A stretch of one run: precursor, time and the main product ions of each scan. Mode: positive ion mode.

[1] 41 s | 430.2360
mass/charge|Abundance
86.0986|180
141.0939|131
183.1137|97
195.0723|135
203.1022|999
203.1849|104
209.1058|100
212.0935|90
217.1129|135
283.0967|228
287.0598|124
304.0539|100
317.1401|114
332.1402|387
344.0805|90
346.8884|86
395.2138|93
408.9273|100

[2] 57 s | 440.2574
mass/charge|Abundance
86.0928|63
88.0553|61
145.0617|65
147.0760|122
169.1321|160
182.1024|57
198.1291|55
203.1034|53
213.0696|69
215.1401|59
227.1023|55
230.1115|97
244.1305|999
247.0081|57
267.1059|55
330.0970|55
332.0919|63
338.9101|59

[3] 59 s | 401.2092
mass/charge|Abundance
70.0664|72
154.1036|72
155.0851|146
169.1354|74
170.0520|77
189.1275|74
197.1282|159
198.1472|85
203.1127|77
229.0354|77
248.0914|106
256.1104|77
273.0980|72
302.1368|999
303.1394|77
330.3753|87
360.8817|82
374.8422|119

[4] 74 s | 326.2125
mass/charge|Abundance
116.0751|75
124.0864|95
144.0810|63
165.0606|101
183.1539|86
188.0685|60
190.0316|78
192.0667|83
196.0445|60
213.1262|999
214.1320|164
232.9785|78
267.9195|58
277.1157|58
282.1465|58
284.8941|60
302.8890|60
310.1537|60

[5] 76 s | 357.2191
mass/charge|Abundance
70.0639|68
84.0472|122
86.0987|84
116.0711|87
130.0515|103
136.0778|71
147.0781|256
178.0739|73
185.1688|109
198.1203|95
199.9637|79
222.0857|79
226.1202|125
227.1022|139
240.1346|73
244.1293|999
247.1264|128
248.1015|76

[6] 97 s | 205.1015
mass/charge|Abundance
91.0526|77
115.0583|149
117.0695|77
118.0684|877
119.0715|90
124.8467|70
130.0647|170
133.0828|81
142.0677|185
143.0706|348
144.0806|610
145.0888|75
146.0622|999
147.0639|190
150.0117|90
159.0929|163
170.0590|310
171.0669|77

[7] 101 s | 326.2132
mass/charge|Abundance
70.0579|66
86.1003|164
96.0148|47
98.0877|53
104.0646|47
116.0710|102
138.0181|62
146.0234|72
183.1458|58
184.1818|49
195.0768|60
213.1253|999
214.1256|111
223.0467|70
231.9002|85
257.0566|83
275.0191|60
289.1708|51

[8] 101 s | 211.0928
mass/charge|Abundance
84.9613|89
86.0930|92
110.0855|89
111.0775|98
136.1079|77
140.0172|111
142.9816|249
145.0468|95
168.0685|999
168.9735|104
169.0742|200
181.0294|123
181.0881|86
182.0871|252
183.0924|529
184.0953|135
192.0758|80
196.0673|470

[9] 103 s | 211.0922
mass/charge|Abundance
84.9632|53
107.0507|50
140.0474|36
144.0277|69
146.0080|59
155.0629|51
168.0685|999
169.0718|172
175.0086|46
176.9194|50
179.0562|41
179.9761|36
182.0811|48
183.0957|466
184.0981|89
196.0644|545
196.1430|41
197.0703|139

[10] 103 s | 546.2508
mass/charge|Abundance
119.0760|82
148.0716|84
157.0976|207
183.1453|80
185.0947|416
187.1105|284
203.1089|82
215.1451|121
217.0756|166
235.0949|355
236.0928|109
243.7938|84
262.1196|89
275.1038|91
284.1280|84
302.1356|82
314.1387|187
332.1494|999

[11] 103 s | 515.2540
mass/charge|Abundance
70.0663|168
127.0865|141
141.1011|71
155.0826|141
179.1391|59
186.1254|322
187.0676|92
205.0840|90
206.0810|61
216.1892|53
284.1227|76
293.1407|76
302.1348|999
303.1424|84
333.0346|53
344.1295|62
405.0972|62
411.1981|61

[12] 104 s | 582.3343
mass/charge|Abundance
84.0474|154
129.1044|805
166.0533|109
195.0800|164
215.1415|999
216.1391|125
233.0860|103
240.1343|485
244.1398|98
322.1902|87
343.2369|239
344.1859|90
351.1524|230
419.1754|90
442.1901|98
465.2744|98
474.5547|90
582.3278|384

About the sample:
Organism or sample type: Pseudomonas aeruginosa
Mass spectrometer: microTOF LC
Preparation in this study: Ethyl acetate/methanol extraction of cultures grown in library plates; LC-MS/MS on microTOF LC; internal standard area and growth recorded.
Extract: ethyl acetate/methanol
Genotype: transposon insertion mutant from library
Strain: PA14
Dataset: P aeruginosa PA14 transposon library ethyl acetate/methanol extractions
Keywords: proteomics
